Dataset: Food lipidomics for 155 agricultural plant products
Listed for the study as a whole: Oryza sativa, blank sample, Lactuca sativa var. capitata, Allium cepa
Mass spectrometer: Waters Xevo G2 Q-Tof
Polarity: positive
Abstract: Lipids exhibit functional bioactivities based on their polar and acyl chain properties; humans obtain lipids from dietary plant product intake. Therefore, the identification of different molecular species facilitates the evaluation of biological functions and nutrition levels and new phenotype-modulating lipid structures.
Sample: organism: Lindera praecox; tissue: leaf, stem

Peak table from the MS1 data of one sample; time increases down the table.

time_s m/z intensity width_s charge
600 125.1100 3.8e2 3 -
600 279.1599 3.7e2 3 -
600 908.8471 3.1e2 1 -
600 338.3364 3.0e2 2 -
600 867.8062 2.9e2 2 -
600 871.5702 1.3e3 11 -
600 840.7727 4.4e2 2 -
600 397.3768 3.8e2 3 -
600 397.3815 3.1e2 2 -
600 716.5240 4.3e2 2 -
600 1062.9213 2.9e2 2 -
601 128.1084 6.1e2 5 -
601 893.5139 2.9e2 3 -
601 169.1371 8.9e2 6 -
601 1342.9776 4.9e2 4 1
601 690.7014 1.3e3 4 -
601 1021.8796 4.2e2 2 -
601 1035.8793 3.9e2 3 -
601 996.8876 2.9e2 3 -
601 688.4950 2.8e2 6 -
602 149.0281 6.1e2 5 -
602 183.1509 4.9e2 2 -
602 188.9572 7.6e2 2 -
602 137.1082 3.4e2 2 -
602 149.0246 7.4e2 12 -
602 1034.9131 4.1e2 3 -
602 301.2078 3.1e2 2 -
602 169.1312 6.5e2 2 -
602 171.1415 2.9e2 2 -
602 673.6948 2.9e2 2 -
603 151.1229 3.5e2 6 -
603 1102.9646 3.2e2 5 -
603 690.7112 1.1e3 3 -
603 190.9559 5.4e2 2 -
603 691.6990 3.9e2 3 -
603 536.4382 7.0e2 5 -
603 167.0360 5.0e2 3 -
603 912.8569 3.8e2 3 -
603 575.4967 3.1e2 2 -
604 188.9607 7.2e2 5 -
604 139.1268 4.6e2 2 -
604 959.9049 3.8e2 2 -
604 985.8889 3.0e2 1 -
604 188.9549 9.3e2 3 -
604 1035.9137 4.3e2 2 -
604 1033.9117 4.2e2 2 -
604 714.5093 3.5e2 2 -
605 170.1324 8.4e2 6 -
605 984.9011 6.6e2 1 -
605 392.2791 3.9e2 2 -
605 1034.9370 7.5e2 2 -
605 128.1065 5.6e2 1 -
605 866.8000 2.9e2 2 -
605 183.1519 2.8e2 1 -
605 899.8540 4.8e2 2 -
605 1059.9884 3.3e2 2 -
605 125.1107 4.4e2 4 -
606 207.1617 3.6e2 2 -
606 958.8757 7.9e2 6 -
606 984.8852 7.4e2 3 -
606 985.9090 6.3e2 2 -
606 128.1091 5.5e2 1 -
606 1034.8751 4.7e2 2 -
606 950.8640 4.6e2 2 -
606 911.8411 4.2e2 2 -
606 714.4746 3.0e2 2 -
606 924.8613 9.6e2 2 -
606 936.8276 5.5e2 2 -
606 691.4977 3.3e2 3 -
606 301.2188 3.2e2 3 -
606 910.8112 3.2e2 2 -
606 960.8787 3.1e2 2 -
606 183.1551 3.4e2 2 -
607 1131.0160 7.9e2 2 -
607 899.8672 5.8e2 2 -
607 1131.9968 3.9e2 5 -
607 871.5660 1.0e3 6 -
607 925.8732 9.6e2 3 -
607 111.0933 8.2e2 2 -
607 910.8343 6.1e2 2 -
607 912.8916 5.9e2 2 -
607 114.0933 4.6e2 8 -
607 958.8545 4.2e2 2 -
607 939.8719 3.7e2 3 -
607 155.1232 3.3e2 3 -
607 391.2813 1.3e3 4 -
607 951.8845 3.8e2 6 -
607 149.9321 7.3e2 3 -
607 926.8420 5.8e2 3 -
607 1026.9130 5.7e2 1 -
607 985.8822 4.9e2 2 -
607 796.7632 3.5e2 3 -
608 1130.9950 6.8e2 1 -
608 1191.0085 5.2e2 3 -
608 951.9036 2.9e2 2 -
608 898.8663 8.1e2 2 -
608 190.9577 6.8e2 5 -
608 1133.0144 3.0e2 6 -
608 926.8597 9.5e2 3 1
608 536.4375 9.1e2 2 -
608 690.5100 5.9e2 5 -
608 944.8368 3.8e2 2 -
608 217.1099 3.6e2 1 -
608 1113.9759 2.9e2 3 -
609 1058.9573 4.2e2 2 -
609 977.8948 3.8e2 1 -
609 139.1241 3.1e2 3 -
609 884.8296 7.4e2 2 -
609 984.8650 6.8e2 2 -
609 279.1594 3.7e2 2 -
609 1050.9052 3.6e2 2 -
609 199.1724 3.3e2 2 -
609 911.8696 8.5e2 4 -
609 953.8631 5.1e2 5 -
609 129.1062 3.7e2 2 -
609 151.1233 4.1e2 6 -
609 857.7325 3.9e2 4 -
609 301.2180 3.9e2 7 -
610 884.8414 1.2e3 3 -
610 188.9598 9.3e2 3 -
610 946.8802 5.3e2 5 -
610 943.7258 3.6e2 2 -
610 114.0908 3.4e2 5 -
610 952.8609 1.1e3 4 -
610 979.8943 6.3e2 2 -
610 912.8594 5.8e2 2 -
610 926.8861 4.4e2 4 -
610 688.4925 2.9e2 3 -
610 984.8945 6.1e2 3 -
610 953.8801 5.9e2 4 -
610 954.8702 4.1e2 2 1
610 910.8552 1.0e3 4 -
610 1191.0121 6.2e2 2 -
610 927.8662 3.2e2 3 -
610 137.1074 3.0e2 2 -
610 872.5461 2.9e2 2 -
611 1049.8882 9.6e2 3 -
611 885.8336 6.8e2 4 -
611 1103.9711 6.7e2 4 1
611 714.5193 3.6e2 3 -
611 978.8854 6.9e2 5 -
611 984.9175 3.1e2 3 -
611 871.5535 8.6e2 2 -
611 926.8526 5.7e2 2 -
612 1089.9328 6.4e2 3 -
612 688.4800 5.5e2 2 -
612 1076.9482 5.2e2 3 -
612 977.9319 3.5e2 3 -
612 872.5793 8.6e2 8 -
612 171.1553 5.0e2 2 -
612 690.4998 4.9e2 4 -
612 155.1180 3.5e2 3 -
613 1089.9238 7.0e2 1 -
613 952.8803 4.6e2 1 -
613 885.8473 2.9e2 2 -
613 940.8682 2.9e2 4 -
613 1091.9517 5.8e2 4 -
613 886.8310 5.3e2 1 -
613 898.8287 5.0e2 3 -
613 128.1080 4.0e2 4 -
613 918.8098 3.3e2 3 -
613 858.7353 2.9e2 2 -
613 717.7260 1.0e3 5 -
613 908.8565 5.1e2 2 -
613 392.2906 4.4e2 2 -
613 1191.0372 4.2e2 1 -
613 279.1618 3.4e2 2 -
613 149.0223 7.2e2 3 -
613 338.3455 3.0e2 3 -
614 952.8642 3.3e2 2 1
614 976.8701 4.1e2 1 -
614 912.8906 3.4e2 5 -
614 911.8829 3.1e2 3 -
614 950.9184 2.9e2 2 -
614 167.0305 6.8e2 1 -
614 129.1040 4.8e2 2 -
614 853.8030 4.1e2 2 -
614 910.8471 3.6e2 2 -
614 427.3615 3.5e2 3 -
615 147.9300 9.1e2 3 -
615 151.1212 8.1e2 2 -
615 427.3802 4.5e2 9 -
615 279.1559 3.3e2 2 -
615 718.7252 3.2e2 2 -
615 1131.0051 4.3e2 2 -
615 391.2853 1.2e3 7 -
615 976.9724 4.4e2 5 -
615 909.8616 4.0e2 2 -
615 1131.0235 3.6e2 3 -
616 1090.9487 6.9e2 2 -
616 1002.9636 5.9e2 2 -
616 139.1237 5.8e2 5 -
616 898.8530 3.5e2 2 -
616 188.9584 8.3e2 4 -
616 934.8784 5.4e2 5 1
616 128.1045 4.2e2 2 -
616 1003.9753 8.4e2 2 -
616 419.3013 3.3e2 2 -
616 129.1002 2.9e2 3 -
616 536.4411 5.2e2 6 -
